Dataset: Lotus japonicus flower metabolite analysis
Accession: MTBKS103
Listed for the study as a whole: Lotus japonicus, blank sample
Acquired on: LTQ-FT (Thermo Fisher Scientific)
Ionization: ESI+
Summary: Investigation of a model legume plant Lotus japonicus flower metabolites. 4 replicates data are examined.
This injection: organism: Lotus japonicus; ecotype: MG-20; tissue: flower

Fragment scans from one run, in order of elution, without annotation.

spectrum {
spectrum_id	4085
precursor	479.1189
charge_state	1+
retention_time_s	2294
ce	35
# mass	INTENSITY %
317.096	100
}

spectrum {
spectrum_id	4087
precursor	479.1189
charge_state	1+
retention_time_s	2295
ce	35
# mass	INTENSITY %
317.036	100
}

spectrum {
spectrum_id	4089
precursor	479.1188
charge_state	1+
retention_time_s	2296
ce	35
# mass	INTENSITY %
317.073	100
}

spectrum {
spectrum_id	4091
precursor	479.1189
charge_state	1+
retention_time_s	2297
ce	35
# mass	INTENSITY %
317.121	100
}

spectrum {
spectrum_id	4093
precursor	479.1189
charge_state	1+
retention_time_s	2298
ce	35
# mass	INTENSITY %
317.056	100
}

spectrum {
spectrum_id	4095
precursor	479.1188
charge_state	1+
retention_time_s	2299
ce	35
# mass	INTENSITY %
317.033	100
}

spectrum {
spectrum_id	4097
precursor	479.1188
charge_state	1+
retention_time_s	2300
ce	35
# mass	INTENSITY %
317.110	100
}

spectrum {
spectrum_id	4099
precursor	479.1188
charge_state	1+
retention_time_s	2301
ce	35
# mass	INTENSITY %
317.091	100
318.087	3
}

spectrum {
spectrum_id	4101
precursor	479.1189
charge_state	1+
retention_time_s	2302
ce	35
# mass	INTENSITY %
317.062	100
}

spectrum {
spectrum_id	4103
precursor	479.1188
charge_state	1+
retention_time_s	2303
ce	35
# mass	INTENSITY %
317.060	100
318.106	3
}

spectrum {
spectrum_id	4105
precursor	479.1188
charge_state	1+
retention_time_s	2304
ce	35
# mass	INTENSITY %
317.088	100
317.970	3
}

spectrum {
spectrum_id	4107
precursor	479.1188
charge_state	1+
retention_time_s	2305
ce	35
# mass	INTENSITY %
317.103	100
}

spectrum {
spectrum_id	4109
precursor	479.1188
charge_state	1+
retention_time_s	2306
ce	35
# mass	INTENSITY %
317.100	100
}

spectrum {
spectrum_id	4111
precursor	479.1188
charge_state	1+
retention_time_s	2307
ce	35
# mass	INTENSITY %
317.086	100
}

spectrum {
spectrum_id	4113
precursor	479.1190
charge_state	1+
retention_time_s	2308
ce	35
# mass	INTENSITY %
317.078	100
318.035	2
}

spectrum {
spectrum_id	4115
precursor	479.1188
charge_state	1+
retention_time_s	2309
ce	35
# mass	INTENSITY %
317.105	100
}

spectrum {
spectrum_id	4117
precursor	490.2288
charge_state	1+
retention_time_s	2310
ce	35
# mass	INTENSITY %
151.142	6
179.041	19
206.999	100
225.014	53
230.984	6
437.109	12
454.491	5
455.092	13
472.106	9
472.775	46
}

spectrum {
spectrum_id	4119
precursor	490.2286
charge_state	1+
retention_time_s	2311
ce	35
# mass	INTENSITY %
151.194	5
179.154	17
207.108	100
224.986	65
231.122	8
249.003	5
437.067	14
454.889	22
472.198	7
472.853	55
}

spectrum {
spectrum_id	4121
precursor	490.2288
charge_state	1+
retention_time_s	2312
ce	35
# mass	INTENSITY %
151.155	7
179.213	15
207.044	100
225.054	57
230.926	8
248.948	4
437.061	15
454.973	24
471.948	7
472.829	53
}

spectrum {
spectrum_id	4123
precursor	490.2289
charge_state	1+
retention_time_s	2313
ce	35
# mass	INTENSITY %
151.188	6
179.159	14
207.006	100
225.023	59
231.058	6
436.892	14
454.423	5
455.090	17
472.152	5
472.844	50
}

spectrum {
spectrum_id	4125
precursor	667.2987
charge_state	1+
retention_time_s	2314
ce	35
# mass	INTENSITY %
337.150	5
452.233	13
478.038	14
495.960	7
510.096	79
511.171	13
617.175	8
631.190	7
635.198	100
636.215	27
}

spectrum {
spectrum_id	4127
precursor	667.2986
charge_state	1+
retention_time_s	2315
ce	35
# mass	INTENSITY %
452.205	13
478.040	14
495.981	9
510.135	71
511.129	16
617.151	7
631.137	7
635.168	100
636.262	27
649.084	5
}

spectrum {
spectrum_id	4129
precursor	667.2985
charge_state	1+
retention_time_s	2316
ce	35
# mass	INTENSITY %
452.183	15
478.044	12
496.070	8
510.126	80
511.122	16
617.158	5
631.172	9
635.156	100
636.255	30
649.102	4
}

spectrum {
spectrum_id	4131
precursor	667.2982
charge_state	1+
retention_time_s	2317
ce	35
# mass	INTENSITY %
337.082	5
452.228	15
478.132	11
495.973	9
510.079	77
511.094	17
617.145	8
631.109	6
635.209	100
636.266	32
}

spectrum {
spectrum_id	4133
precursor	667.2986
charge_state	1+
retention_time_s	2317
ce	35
# mass	INTENSITY %
452.184	14
478.125	11
495.946	8
510.071	76
511.072	17
617.188	7
631.100	7
635.196	100
636.307	32
649.081	6
}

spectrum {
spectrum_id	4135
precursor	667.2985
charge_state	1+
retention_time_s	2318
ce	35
# mass	INTENSITY %
452.210	15
478.079	14
496.053	8
510.092	72
511.131	16
607.239	5
617.115	7
631.130	6
635.198	100
636.250	28
}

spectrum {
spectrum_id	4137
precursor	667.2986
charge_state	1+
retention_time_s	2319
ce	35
# mass	INTENSITY %
452.272	15
478.098	12
496.008	10
510.122	74
511.195	15
617.087	8
631.140	9
635.205	100
636.290	29
649.101	4
}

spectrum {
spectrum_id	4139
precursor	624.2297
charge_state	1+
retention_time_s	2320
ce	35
# mass	INTENSITY %
311.082	11
323.052	8
340.980	2
505.109	3
523.062	15
541.084	17
559.092	87
588.310	11
588.975	100
590.010	3
}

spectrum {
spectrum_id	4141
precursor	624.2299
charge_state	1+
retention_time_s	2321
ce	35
# mass	INTENSITY %
311.095	9
323.146	6
401.232	2
487.208	2
505.088	2
523.046	15
541.011	16
559.032	76
588.874	100
589.827	3
}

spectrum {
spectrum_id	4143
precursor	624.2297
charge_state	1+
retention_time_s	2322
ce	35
# mass	INTENSITY %
311.138	9
323.165	7
335.218	2
340.861	2
505.115	3
523.150	14
541.089	18
559.047	86
588.895	100
}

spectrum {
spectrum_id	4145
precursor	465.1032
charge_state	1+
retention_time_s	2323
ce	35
# mass	INTENSITY %
333.065	100
}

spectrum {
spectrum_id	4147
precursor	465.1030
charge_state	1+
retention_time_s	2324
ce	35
# mass	INTENSITY %
333.124	100
}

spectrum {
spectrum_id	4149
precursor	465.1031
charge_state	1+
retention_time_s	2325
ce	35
# mass	INTENSITY %
333.062	100
}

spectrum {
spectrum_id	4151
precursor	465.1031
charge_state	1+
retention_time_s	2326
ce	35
# mass	INTENSITY %
333.110	100
334.043	2
}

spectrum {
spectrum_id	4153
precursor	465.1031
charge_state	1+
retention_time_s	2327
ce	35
# mass	INTENSITY %
333.129	100
}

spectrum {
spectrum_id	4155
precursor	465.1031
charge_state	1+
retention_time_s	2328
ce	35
# mass	INTENSITY %
333.110	100
}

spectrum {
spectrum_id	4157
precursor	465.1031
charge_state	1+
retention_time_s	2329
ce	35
# mass	INTENSITY %
333.104	100
}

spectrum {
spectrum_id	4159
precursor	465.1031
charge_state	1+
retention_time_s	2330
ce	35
# mass	INTENSITY %
333.093	100
}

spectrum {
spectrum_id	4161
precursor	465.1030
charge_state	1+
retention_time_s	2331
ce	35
# mass	INTENSITY %
333.082	100
}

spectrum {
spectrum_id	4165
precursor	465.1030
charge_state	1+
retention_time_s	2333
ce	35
# mass	INTENSITY %
333.065	100
}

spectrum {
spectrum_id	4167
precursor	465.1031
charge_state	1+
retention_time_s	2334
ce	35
# mass	INTENSITY %
333.062	100
}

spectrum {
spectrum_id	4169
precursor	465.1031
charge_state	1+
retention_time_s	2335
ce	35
# mass	INTENSITY %
333.048	100
}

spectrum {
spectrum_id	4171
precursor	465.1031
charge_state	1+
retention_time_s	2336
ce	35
# mass	INTENSITY %
303.107	2
333.096	100
}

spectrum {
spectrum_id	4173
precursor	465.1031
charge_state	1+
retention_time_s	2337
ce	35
# mass	INTENSITY %
303.064	3
333.108	100
}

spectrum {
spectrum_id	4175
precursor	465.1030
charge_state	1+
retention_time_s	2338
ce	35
# mass	INTENSITY %
303.089	4
333.089	100
}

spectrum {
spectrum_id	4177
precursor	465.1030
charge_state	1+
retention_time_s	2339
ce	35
# mass	INTENSITY %
303.044	5
333.071	100
}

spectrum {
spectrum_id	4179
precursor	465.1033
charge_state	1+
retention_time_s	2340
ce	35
# mass	INTENSITY %
303.065	8
333.053	100
}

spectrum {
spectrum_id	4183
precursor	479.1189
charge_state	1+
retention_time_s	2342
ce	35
# mass	INTENSITY %
317.102	100
}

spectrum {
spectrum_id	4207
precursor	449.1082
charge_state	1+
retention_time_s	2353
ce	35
# mass	INTENSITY %
287.105	100
}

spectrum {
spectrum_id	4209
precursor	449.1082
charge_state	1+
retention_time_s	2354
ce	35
# mass	INTENSITY %
287.077	100
288.020	3
}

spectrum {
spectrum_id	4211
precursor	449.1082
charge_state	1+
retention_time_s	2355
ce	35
# mass	INTENSITY %
287.070	100
288.016	3
}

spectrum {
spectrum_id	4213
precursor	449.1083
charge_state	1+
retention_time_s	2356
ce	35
# mass	INTENSITY %
287.113	100
}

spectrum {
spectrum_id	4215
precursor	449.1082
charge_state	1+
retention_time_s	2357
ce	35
# mass	INTENSITY %
287.057	100
}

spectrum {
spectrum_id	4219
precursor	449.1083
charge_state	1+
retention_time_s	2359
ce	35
# mass	INTENSITY %
287.017	100
}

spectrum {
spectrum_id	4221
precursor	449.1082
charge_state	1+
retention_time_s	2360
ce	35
# mass	INTENSITY %
287.074	100
}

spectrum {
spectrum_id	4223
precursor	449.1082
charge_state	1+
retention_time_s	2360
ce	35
# mass	INTENSITY %
287.044	100
}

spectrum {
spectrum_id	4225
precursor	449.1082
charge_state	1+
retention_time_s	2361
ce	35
# mass	INTENSITY %
287.027	100
}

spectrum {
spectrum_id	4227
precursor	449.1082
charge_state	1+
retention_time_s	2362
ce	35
# mass	INTENSITY %
287.078	100
287.978	2
}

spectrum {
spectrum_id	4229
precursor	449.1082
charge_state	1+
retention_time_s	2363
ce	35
# mass	INTENSITY %
287.084	100
288.097	2
}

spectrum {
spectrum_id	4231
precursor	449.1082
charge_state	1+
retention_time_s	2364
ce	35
# mass	INTENSITY %
287.034	100
}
